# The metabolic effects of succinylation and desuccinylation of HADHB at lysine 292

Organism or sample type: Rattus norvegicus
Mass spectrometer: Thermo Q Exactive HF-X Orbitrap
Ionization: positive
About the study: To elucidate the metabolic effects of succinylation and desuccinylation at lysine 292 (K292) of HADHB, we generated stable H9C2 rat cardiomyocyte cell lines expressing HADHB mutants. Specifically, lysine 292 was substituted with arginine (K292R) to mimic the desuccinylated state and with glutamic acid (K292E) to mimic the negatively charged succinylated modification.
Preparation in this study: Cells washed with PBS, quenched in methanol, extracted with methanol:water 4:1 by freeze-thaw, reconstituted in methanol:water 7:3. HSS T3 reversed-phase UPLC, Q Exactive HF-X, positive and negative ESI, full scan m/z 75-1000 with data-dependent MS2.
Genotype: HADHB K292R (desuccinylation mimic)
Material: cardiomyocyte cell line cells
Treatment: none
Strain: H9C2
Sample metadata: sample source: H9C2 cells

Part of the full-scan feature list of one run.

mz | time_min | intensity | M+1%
528.3089 | 6.71 | 4.3e7 | 33
400.3428 | 6.71 | 2.6e7 | 28
402.3538 | 6.71 | 1.8e7 | -
403.3607 | 6.72 | 4.9e9 | 26
298.3093 | 6.72 | 4.6e7 | 23
100.8376 | 6.72 | 4.3e7 | -
805.7174 | 6.72 | 3.5e7 | 47
100.8418 | 6.72 | 3.2e7 | -
341.2682 | 6.72 | 1.9e7 | 24
101.0885 | 6.72 | 1.1e7 | -
731.5350 | 6.73 | 8.6e6 | -
558.4232 | 6.75 | 9.2e6 | -
291.1959 | 6.76 | 2.6e7 | 19
470.3659 | 6.76 | 1.6e7 | 26
514.3940 | 6.76 | 1.4e7 | 21
426.3429 | 6.76 | 1.4e7 | -
526.5275 | 6.77 | 2.3e8 | -
527.5342 | 6.77 | 1.5e8 | 24
525.5237 | 6.77 | 1.4e8 | -
524.5163 | 6.77 | 4.4e7 | -
276.1590 | 6.77 | 3.7e7 | 18
338.1966 | 6.78 | 9.8e6 | -
454.2922 | 6.80 | 4.5e7 | 20
321.1709 | 6.80 | 2.6e7 | 19
145.0648 | 6.80 | 1.7e7 | -
523.5118 | 6.80 | 1.2e7 | -
496.3412 | 6.82 | 2.6e8 | 26
332.3317 | 6.82 | 9.2e6 | 26
704.5247 | 6.86 | 9.1e6 | -
426.3599 | 6.86 | 8.9e6 | 31
761.5831 | 6.87 | 1.8e7 | -
701.5594 | 6.87 | 1.5e7 | -
792.5925 | 6.87 | 1.2e7 | -
346.2215 | 6.87 | 1.1e7 | -
235.1695 | 6.88 | 8.9e6 | -
717.5868 | 6.88 | 8.3e6 | -
480.3060 | 6.90 | 4.0e7 | 27
768.5901 | 6.90 | 8.4e6 | -
522.3566 | 6.92 | 1.3e8 | 30
438.2986 | 6.93 | 6.1e7 | 26
704.5147 | 6.93 | 1.5e7 | 39
83.0610 | 6.95 | 2.5e7 | -
660.4905 | 6.95 | 2.4e7 | 31
312.3253 | 6.95 | 9.0e6 | 20
572.4390 | 6.96 | 2.1e8 | 33
616.4639 | 6.96 | 6.1e7 | 37
577.3892 | 6.96 | 1.2e7 | 22
247.2267 | 6.96 | 1.2e7 | -
593.3661 | 6.96 | 8.6e6 | 44
528.4131 | 6.97 | 5.0e8 | 29
467.3581 | 6.97 | 7.9e7 | -
505.3130 | 6.97 | 3.1e7 | 35
533.3634 | 6.97 | 3.0e7 | 35
308.2785 | 6.97 | 2.7e7 | 18
511.3829 | 6.97 | 2.3e7 | -
291.2521 | 6.97 | 2.3e7 | 23
549.3377 | 6.97 | 1.8e7 | 33
440.3597 | 6.98 | 1.5e9 | 26
484.3827 | 6.98 | 1.1e9 | 27
396.3315 | 6.98 | 7.2e8 | 22
379.3036 | 6.98 | 2.1e8 | 22
423.3311 | 6.98 | 2.0e8 | 24
489.3413 | 6.98 | 5.9e7 | 30
352.3068 | 6.98 | 4.3e7 | 22
335.2776 | 6.98 | 3.9e7 | 20
110.0869 | 6.98 | 1.4e7 | -
121.0928 | 6.98 | 9.7e6 | -
110.0917 | 6.98 | 9.0e6 | -
283.1748 | 6.98 | 8.3e6 | -
445.3116 | 7.00 | 1.1e8 | 28
417.2599 | 7.00 | 1.7e7 | 24
461.2895 | 7.01 | 3.9e7 | 29
401.2859 | 7.02 | 6.2e7 | 22
468.3921 | 7.02 | 1.7e7 | 32
424.3619 | 7.02 | 9.6e6 | 32
464.3149 | 7.03 | 8.3e6 | 33
279.1588 | 7.04 | 1.4e7 | 23
149.0232 | 7.04 | 8.7e6 | -
104.1075 | 7.07 | 2.6e8 | 5
338.3405 | 7.07 | 5.1e7 | 26
146.1172 | 7.07 | 2.0e7 | 10
351.3222 | 7.11 | 8.9e6 | 15
806.5755 | 7.12 | 1.1e7 | -
718.5274 | 7.15 | 2.2e7 | 40
630.4763 | 7.16 | 6.0e7 | 36
674.5044 | 7.16 | 3.8e7 | 34
586.4531 | 7.17 | 6.9e7 | 31
542.4248 | 7.18 | 3.9e7 | 31
498.4012 | 7.18 | 1.3e7 | 26
124.0868 | 7.22 | 1.4e8 | -
124.0868 | 7.31 | 2.4e8 | -
140.0821 | 7.31 | 1.3e7 | -
113.0713 | 7.31 | 9.6e6 | -
732.5458 | 7.33 | 2.9e7 | -
776.5679 | 7.33 | 8.7e6 | 47
688.5225 | 7.35 | 2.6e7 | 38
644.4967 | 7.36 | 3.1e7 | 35
600.4666 | 7.38 | 3.0e7 | 36
512.4149 | 7.40 | 4.7e7 | 29
556.4406 | 7.40 | 4.1e7 | 32
561.3981 | 7.40 | 1.0e7 | 32
468.3903 | 7.41 | 3.1e7 | 26
473.3426 | 7.41 | 1.3e7 | 30
517.3690 | 7.41 | 1.3e7 | 29
746.5673 | 7.54 | 1.5e7 | 40
702.5320 | 7.55 | 1.5e7 | -
658.5092 | 7.56 | 1.3e7 | 36
124.0869 | 7.72 | 2.8e7 | 6
760.5793 | 7.79 | 1.4e7 | 44
716.5511 | 7.80 | 8.8e6 | 40
124.0868 | 8.03 | 2.2e7 | 7
124.0868 | 8.45 | 8.8e6 | 6
124.0869 | 8.64 | 8.8e6 | 7
104.9928 | 8.73 | 4.4e8 | -
199.0012 | 8.73 | 3.6e8 | -
118.0865 | 8.73 | 1.4e8 | 5
200.9960 | 8.73 | 1.3e8 | -
105.0425 | 8.73 | 1.3e8 | -
782.5711 | 8.73 | 1.1e8 | 49
754.5335 | 8.73 | 9.3e7 | 45
140.0679 | 8.73 | 8.2e7 | -
780.5529 | 8.73 | 7.0e7 | 44
120.1018 | 8.73 | 5.3e7 | -
808.5843 | 8.73 | 4.7e7 | 52
756.5529 | 8.73 | 3.7e7 | 43
806.5638 | 8.73 | 3.4e7 | 54
772.5246 | 8.73 | 3.4e7 | 45
804.5499 | 8.73 | 3.4e7 | -
761.5932 | 8.73 | 3.1e7 | 21
727.5697 | 8.73 | 2.9e7 | -
728.5174 | 8.73 | 2.3e7 | -
768.5522 | 8.73 | 2.3e7 | 49
120.9662 | 8.73 | 2.3e7 | -
770.4965 | 8.73 | 1.9e7 | -
144.9823 | 8.73 | 1.7e7 | -
742.5303 | 8.73 | 1.4e7 | -
79.9904 | 8.73 | 1.3e7 | -
136.0620 | 8.73 | 1.2e7 | -
156.0422 | 8.73 | 1.2e7 | -
766.5700 | 8.73 | 9.2e6 | -
116.0819 | 8.73 | 8.6e6 | -
738.5444 | 8.73 | 8.5e6 | -
181.0280 | 8.74 | 1.9e8 | 6
703.5723 | 8.74 | 1.0e8 | 45
732.5549 | 8.74 | 7.9e7 | 44
758.5681 | 8.74 | 5.9e7 | 43
705.5897 | 8.74 | 3.4e7 | 26
734.5680 | 8.74 | 2.8e7 | 28
810.5997 | 8.74 | 2.3e7 | 52
786.6060 | 8.74 | 2.1e7 | 41
706.5358 | 8.74 | 2.0e7 | 45
237.9780 | 8.74 | 1.5e7 | -
748.5283 | 8.74 | 1.5e7 | 48
746.5683 | 8.74 | 1.2e7 | 42
731.6092 | 8.74 | 1.1e7 | -
413.2656 | 8.74 | 1.1e7 | -
184.0729 | 8.74 | 1.1e7 | -
730.5325 | 8.74 | 9.6e6 | -
111.0205 | 8.76 | 9.7e8 | -
102.0343 | 8.76 | 5.5e8 | -
112.0183 | 8.76 | 3.9e8 | -
131.5338 | 8.76 | 2.6e8 | 1
111.5188 | 8.76 | 2.5e8 | 15
94.0457 | 8.76 | 1.6e8 | -
109.5220 | 8.76 | 1.3e8 | -
122.5473 | 8.76 | 1.2e8 | -
132.5314 | 8.76 | 9.8e7 | -
139.9878 | 8.76 | 8.6e7 | 3
90.5075 | 8.76 | 6.8e7 | -
139.0177 | 8.76 | 6.6e7 | -
156.9907 | 8.76 | 6.4e7 | -
199.9991 | 8.76 | 5.7e7 | -
113.0171 | 8.76 | 5.3e7 | -
102.5359 | 8.76 | 4.8e7 | -
90.5264 | 8.76 | 4.7e7 | -
196.0040 | 8.76 | 3.9e7 | -
181.0152 | 8.76 | 3.5e7 | -
91.0064 | 8.76 | 3.1e7 | -
140.0017 | 8.76 | 3.0e7 | -
750.5464 | 8.76 | 2.7e7 | 48
91.5051 | 8.76 | 2.7e7 | -
100.0116 | 8.76 | 2.1e7 | -
95.0445 | 8.76 | 2.0e7 | -
94.5463 | 8.76 | 1.9e7 | -
120.0257 | 8.76 | 1.9e7 | -
482.3234 | 8.76 | 1.9e7 | -
97.9919 | 8.76 | 1.8e7 | -
98.0140 | 8.76 | 1.5e7 | -
123.0410 | 8.76 | 1.5e7 | -
157.9882 | 8.76 | 1.4e7 | -
82.5378 | 8.76 | 1.3e7 | -
183.0102 | 8.76 | 1.3e7 | -
104.0306 | 8.76 | 1.2e7 | -
154.0051 | 8.76 | 1.2e7 | -
524.3721 | 8.76 | 1.2e7 | 36
207.0169 | 8.76 | 1.1e7 | -
391.7793 | 8.76 | 1.0e7 | 30
123.0491 | 8.76 | 1.0e7 | -
238.0275 | 8.76 | 1.0e7 | -
164.0667 | 8.76 | 9.7e6 | -
